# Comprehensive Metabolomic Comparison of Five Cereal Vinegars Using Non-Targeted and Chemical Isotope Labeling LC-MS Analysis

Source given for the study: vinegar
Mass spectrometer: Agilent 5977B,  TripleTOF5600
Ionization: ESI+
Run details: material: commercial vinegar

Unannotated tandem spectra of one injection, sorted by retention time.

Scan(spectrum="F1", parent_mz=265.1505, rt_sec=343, data=[(72.081, 8), (73.069, 29), (79.053, 5), (110.977, 10), (128.964, 7), (129.065, 7), (136.065, 25), (137.063, 18), (170.997, 16), (265.154, 100)])

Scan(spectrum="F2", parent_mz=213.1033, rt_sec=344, data=[(56.966, 3), (65.043, 5), (77.042, 14), (84.960, 4), (105.068, 9), (113.038, 12), (113.045, 7), (115.052, 12), (120.953, 7), (125.023, 20), (140.049, 80), (154.060, 8), (167.060, 100), (182.086, 57), (185.067, 9), (195.083, 14), (195.093, 19), (213.100, 42)])

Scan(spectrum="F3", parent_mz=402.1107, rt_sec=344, data=[(69.072, 6), (84.082, 5), (86.096, 24), (114.089, 3), (126.090, 27), (144.101, 4), (154.113, 5), (160.133, 33), (221.168, 8), (239.176, 100), (257.184, 15), (258.109, 6), (267.163, 3), (384.252, 9)])

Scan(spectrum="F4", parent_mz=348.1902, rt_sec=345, data=[(94.067, 8), (98.983, 8), (134.061, 3), (169.074, 15), (205.131, 100), (251.091, 27)])

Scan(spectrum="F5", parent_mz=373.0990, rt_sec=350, data=[(73.049, 50), (75.046, 21), (127.881, 10), (170.048, 11), (205.999, 14), (207.015, 6), (209.026, 14), (224.931, 9), (250.974, 17), (250.992, 27), (252.941, 13), (252.964, 42), (263.067, 34), (267.004, 40), (267.015, 10), (268.903, 14), (268.993, 100), (281.083, 23), (282.043, 11), (283.041, 11), (355.122, 34), (357.065, 88)])

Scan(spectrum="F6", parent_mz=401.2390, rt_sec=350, data=[(70.069, 8), (72.082, 37), (86.097, 3), (114.095, 18), (116.070, 18), (159.111, 100), (187.103, 43), (187.112, 33), (215.130, 21), (240.178, 6), (286.179, 24)])

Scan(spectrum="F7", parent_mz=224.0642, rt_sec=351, data=[(51.945, 6), (73.050, 9), (83.932, 3), (96.942, 7), (97.950, 5), (115.008, 5), (119.000, 4), (120.001, 5), (160.954, 4), (161.949, 7), (162.080, 7), (162.097, 9), (163.965, 4), (163.974, 4), (165.977, 4), (176.107, 19), (176.987, 5), (190.995, 5), (192.002, 100), (207.029, 8), (208.033, 94), (210.003, 5)])

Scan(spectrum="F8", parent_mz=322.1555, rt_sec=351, data=[(86.097, 18), (155.076, 11), (160.133, 26), (161.068, 19), (168.087, 13), (170.098, 39), (172.106, 12), (212.130, 37), (217.088, 22), (219.090, 19), (220.096, 26), (230.127, 11), (230.144, 50), (232.108, 11), (233.104, 19), (238.147, 24), (262.095, 24), (276.117, 38), (277.126, 40), (286.165, 100), (304.174, 41), (322.156, 98)])

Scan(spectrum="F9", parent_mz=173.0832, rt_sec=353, data=[(51.946, 4), (55.938, 45), (56.966, 19), (67.941, 25), (71.055, 8), (71.062, 32), (76.021, 72), (81.074, 9), (85.066, 5), (90.904, 100), (96.960, 10), (103.027, 15), (103.037, 5), (131.929, 17), (173.085, 53)])

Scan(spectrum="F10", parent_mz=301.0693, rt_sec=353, data=[(126.056, 19), (142.129, 100), (213.089, 98), (267.010, 27)])

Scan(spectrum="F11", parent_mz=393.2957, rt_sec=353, data=[(150.025, 6), (151.025, 21), (301.118, 17), (393.301, 100)])

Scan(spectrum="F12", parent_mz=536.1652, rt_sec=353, data=[(73.044, 4), (73.050, 14), (147.062, 37), (149.044, 13), (207.023, 6), (207.036, 3), (248.998, 24), (265.019, 50), (281.051, 100), (281.068, 22), (326.963, 40), (326.974, 8), (341.023, 16), (415.045, 38)])

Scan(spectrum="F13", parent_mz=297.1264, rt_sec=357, data=[(73.049, 10), (84.046, 7), (103.053, 14), (120.083, 50), (133.032, 10), (164.992, 4), (177.098, 4), (179.001, 6), (190.999, 37), (191.022, 5), (192.979, 15), (203.005, 13), (205.017, 32), (207.032, 27), (220.957, 7), (233.157, 7), (248.986, 90), (265.015, 54), (281.046, 100)])

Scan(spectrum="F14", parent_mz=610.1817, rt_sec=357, data=[(147.063, 14), (221.079, 25), (266.990, 13), (267.007, 40), (281.059, 52), (326.956, 7), (348.091, 12), (355.032, 7), (355.072, 100), (400.982, 8), (610.178, 58)])

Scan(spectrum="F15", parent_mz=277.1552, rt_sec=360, data=[(61.009, 3), (70.069, 42), (84.960, 12), (118.066, 100), (120.081, 5), (212.102, 13), (231.147, 77), (235.156, 40), (260.132, 7), (277.156, 22)])

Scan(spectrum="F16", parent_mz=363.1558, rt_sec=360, data=[(126.093, 7), (136.069, 3), (154.088, 17), (160.967, 4), (162.984, 27), (178.974, 14), (211.015, 27), (234.069, 10), (245.998, 15), (252.908, 3), (273.008, 5), (274.009, 15), (274.056, 5), (275.012, 8), (315.040, 4), (317.056, 100), (335.077, 4)])

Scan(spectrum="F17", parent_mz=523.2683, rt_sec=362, data=[(69.073, 4), (86.097, 30), (132.103, 3), (199.177, 8), (201.045, 5), (245.185, 100), (279.094, 24), (283.051, 6), (301.086, 9), (433.122, 3), (503.087, 4)])

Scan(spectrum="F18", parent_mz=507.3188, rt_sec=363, data=[(86.099, 41), (116.072, 17), (120.080, 5), (136.074, 11), (173.101, 43), (241.088, 64), (241.133, 11), (245.181, 78), (245.195, 12), (263.141, 41), (301.132, 100), (307.172, 13), (373.142, 38), (375.149, 14), (421.182, 15), (435.199, 18), (490.193, 16)])

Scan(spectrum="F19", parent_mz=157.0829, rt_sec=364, data=[(51.025, 3), (55.937, 11), (56.965, 12), (69.935, 18), (70.941, 20), (77.037, 10), (78.032, 30), (78.049, 13), (79.036, 10), (128.057, 29), (129.065, 60), (131.068, 12), (141.069, 9), (155.065, 27), (157.085, 100)])

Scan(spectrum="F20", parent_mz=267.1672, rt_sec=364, data=[(56.964, 6), (77.040, 7), (105.032, 5), (105.040, 3), (121.062, 3), (130.998, 17), (149.056, 10), (154.085, 36), (155.956, 3), (156.892, 7), (267.171, 100)])

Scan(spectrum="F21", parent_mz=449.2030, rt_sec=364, data=[(86.099, 100), (136.077, 14), (245.177, 15), (245.187, 6), (290.111, 10), (290.123, 42), (403.171, 4), (403.193, 47), (449.206, 77)])

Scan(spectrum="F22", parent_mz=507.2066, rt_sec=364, data=[(120.084, 6), (241.094, 77), (245.189, 100), (263.137, 85), (268.141, 10), (301.139, 10), (373.147, 67), (489.210, 39)])

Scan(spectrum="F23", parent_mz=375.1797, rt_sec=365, data=[(86.098, 4), (130.999, 17), (142.051, 3), (154.050, 65), (155.069, 7), (160.075, 4), (217.095, 4), (232.035, 4), (252.097, 14), (283.116, 39), (283.140, 100), (301.148, 20), (357.108, 27), (375.182, 56)])

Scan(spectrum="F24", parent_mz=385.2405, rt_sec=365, data=[(55.060, 11), (73.067, 74), (75.046, 100), (147.101, 70), (206.842, 83), (209.065, 42), (367.172, 83)])

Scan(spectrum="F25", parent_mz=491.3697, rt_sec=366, data=[(70.067, 6), (86.097, 86), (186.082, 31), (186.094, 49), (203.115, 54), (215.120, 34), (221.010, 11), (246.176, 48), (247.181, 55), (267.153, 100)])

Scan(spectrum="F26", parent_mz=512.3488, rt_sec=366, data=[(154.082, 14), (185.090, 7), (213.117, 10), (267.170, 100), (268.126, 15), (268.171, 87), (289.147, 9), (494.285, 11)])

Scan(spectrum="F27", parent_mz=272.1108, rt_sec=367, data=[(56.970, 32), (86.055, 8), (97.030, 25), (114.052, 45), (127.885, 29), (136.066, 40), (169.095, 22), (170.119, 100), (180.106, 11), (228.105, 13), (230.890, 39)])

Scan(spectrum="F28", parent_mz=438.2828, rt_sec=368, data=[(86.098, 48), (149.023, 5), (160.132, 100), (201.041, 8), (279.092, 18)])

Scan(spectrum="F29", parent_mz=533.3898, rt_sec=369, data=[(72.084, 9), (86.093, 10), (176.128, 28), (185.165, 7), (213.164, 23), (245.185, 24), (245.196, 12), (271.193, 13), (271.199, 65), (289.156, 100), (289.212, 100), (515.195, 18)])

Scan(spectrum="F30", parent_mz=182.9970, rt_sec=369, data=[(53.042, 10), (55.936, 36), (56.944, 89), (62.983, 11), (67.061, 5), (77.040, 32), (80.945, 6), (84.955, 12), (88.931, 9), (90.902, 10), (97.968, 100), (98.985, 26), (100.931, 7), (113.967, 11), (115.059, 20), (126.942, 4), (141.954, 32), (154.077, 12), (168.072, 9)])
